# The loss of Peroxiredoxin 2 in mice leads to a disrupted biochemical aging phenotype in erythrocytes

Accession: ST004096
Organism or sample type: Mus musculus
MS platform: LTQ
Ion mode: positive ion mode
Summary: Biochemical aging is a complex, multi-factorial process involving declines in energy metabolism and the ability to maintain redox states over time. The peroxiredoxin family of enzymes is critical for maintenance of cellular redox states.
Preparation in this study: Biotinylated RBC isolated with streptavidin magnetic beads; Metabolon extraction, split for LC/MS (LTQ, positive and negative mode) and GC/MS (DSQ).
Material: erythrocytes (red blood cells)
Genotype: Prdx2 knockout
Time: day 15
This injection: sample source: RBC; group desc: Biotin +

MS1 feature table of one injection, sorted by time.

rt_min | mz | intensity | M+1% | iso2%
5.70 | 286.2 | 1.7e4 | - | -
5.70 | 381.3 | 1.5e4 | - | -
5.70 | 509.3 | 1.1e4 | - | -
5.70 | 673.4 | 1.1e4 | - | -
5.70 | 930.3 | 1.0e4 | - | -
5.70 | 887.8 | 4.8e4 | - | -
5.70 | 482.2 | 4.5e4 | - | -
5.70 | 772.5 | 3.6e4 | - | -
5.70 | 773.5 | 3.1e4 | 62 | -
5.70 | 622.5 | 2.8e4 | - | -
5.70 | 719.5 | 2.1e4 | - | -
5.70 | 690.5 | 2.0e4 | - | -
5.70 | 858.6 | 1.9e4 | - | -
5.70 | 239.2 | 1.8e4 | - | -
5.70 | 903.6 | 1.8e4 | 60 | -
5.70 | 776.3 | 1.5e4 | - | -
5.70 | 847.3 | 1.4e4 | - | -
5.70 | 657.5 | 1.3e4 | - | -
5.70 | 891.2 | 1.3e4 | - | -
5.70 | 741.9 | 1.0e4 | - | -
5.70 | 592.4 | 9.6e3 | - | -
5.71 | 816.7 | 6.0e4 | 47 | -
5.71 | 453.2 | 4.5e4 | - | -
5.71 | 798.5 | 3.6e4 | 71 | -
5.71 | 346.2 | 3.6e4 | - | -
5.71 | 646.6 | 3.5e4 | - | -
5.71 | 689.8 | 2.8e4 | - | -
5.71 | 721.9 | 2.7e4 | - | -
5.71 | 751.5 | 2.6e4 | - | -
5.71 | 872.4 | 2.3e4 | - | -
5.71 | 685.2 | 1.9e4 | 58 | -
5.71 | 886.5 | 1.6e4 | - | -
5.71 | 658.5 | 1.4e4 | - | -
5.71 | 511.3 | 1.2e4 | - | -
5.71 | 449.3 | 1.1e4 | - | -
5.71 | 568.3 | 7.5e3 | - | -
5.72 | 711.5 | 6.7e4 | - | -
5.72 | 672.2 | 2.5e4 | - | -
5.72 | 750.4 | 1.6e4 | - | -
5.72 | 893.8 | 1.5e4 | - | -
5.72 | 537.4 | 7.9e3 | - | -
5.72 | 818.5 | 4.0e4 | 78 | -
5.72 | 442.4 | 2.9e4 | - | -
5.72 | 459.3 | 2.8e4 | - | -
5.72 | 310.3 | 2.7e4 | - | -
5.72 | 729.5 | 2.3e4 | - | -
5.72 | 672.7 | 1.7e4 | - | -
5.72 | 264.2 | 1.1e4 | - | -
5.73 | 406.4 | 5.6e4 | - | -
5.73 | 813.4 | 3.6e4 | - | -
5.73 | 802.7 | 2.9e4 | - | -
5.73 | 589.7 | 2.4e4 | - | -
5.73 | 838.5 | 2.2e4 | - | -
5.73 | 859.1 | 2.1e4 | - | -
5.73 | 822.4 | 1.7e4 | - | -
5.73 | 628.2 | 1.3e4 | - | -
5.73 | 674.5 | 1.1e4 | - | -
5.74 | 384.2 | 5.6e4 | - | -
5.74 | 780.8 | 3.5e4 | - | -
5.74 | 415.4 | 2.7e4 | - | -
5.74 | 540.3 | 1.7e4 | - | -
5.74 | 531.9 | 1.4e4 | - | -
5.74 | 684.8 | 1.1e4 | - | -
5.74 | 705.7 | 5.5e4 | - | -
5.74 | 553.4 | 5.5e4 | 28 | -
5.74 | 681.1 | 5.5e4 | - | -
5.74 | 563.3 | 4.9e4 | 48 | -
5.74 | 496.3 | 2.9e4 | - | -
5.74 | 501.5 | 2.4e4 | - | -
5.74 | 432.3 | 1.8e4 | - | -
5.74 | 779.5 | 1.5e4 | - | -
5.74 | 270.3 | 1.4e4 | - | -
5.74 | 584.5 | 1.4e4 | - | -
5.74 | 545.6 | 1.4e4 | - | -
5.74 | 773.7 | 1.3e4 | - | -
5.74 | 429.3 | 1.2e4 | - | -
5.74 | 666.4 | 9.0e3 | - | -
5.75 | 435.5 | 6.0e4 | - | -
5.75 | 368.3 | 4.9e4 | - | -
5.75 | 719.4 | 3.9e4 | - | -
5.75 | 612.3 | 9.8e3 | - | -
5.75 | 448.2 | 8.8e3 | - | -
5.75 | 651.6 | 8.6e3 | - | -
5.75 | 963.3 | 7.8e3 | - | -
5.76 | 706.0 | 5.5e4 | - | -
5.76 | 825.3 | 2.1e4 | - | -
5.76 | 452.2 | 2.0e4 | - | -
5.76 | 777.6 | 1.6e4 | - | -
5.76 | 502.5 | 1.4e4 | - | -
5.76 | 288.2 | 1.3e4 | - | -
5.76 | 860.7 | 1.2e4 | - | -
5.76 | 242.2 | 1.2e4 | - | -
5.76 | 907.4 | 1.1e4 | - | -
5.76 | 849.4 | 1.1e4 | - | -
5.77 | 360.3 | 7.1e4 | - | -
5.77 | 408.4 | 3.7e4 | - | -
5.77 | 336.4 | 2.8e4 | - | -
5.77 | 410.2 | 2.7e4 | - | -
5.77 | 343.3 | 2.5e4 | - | -
5.77 | 175.1 | 2.2e4 | - | -
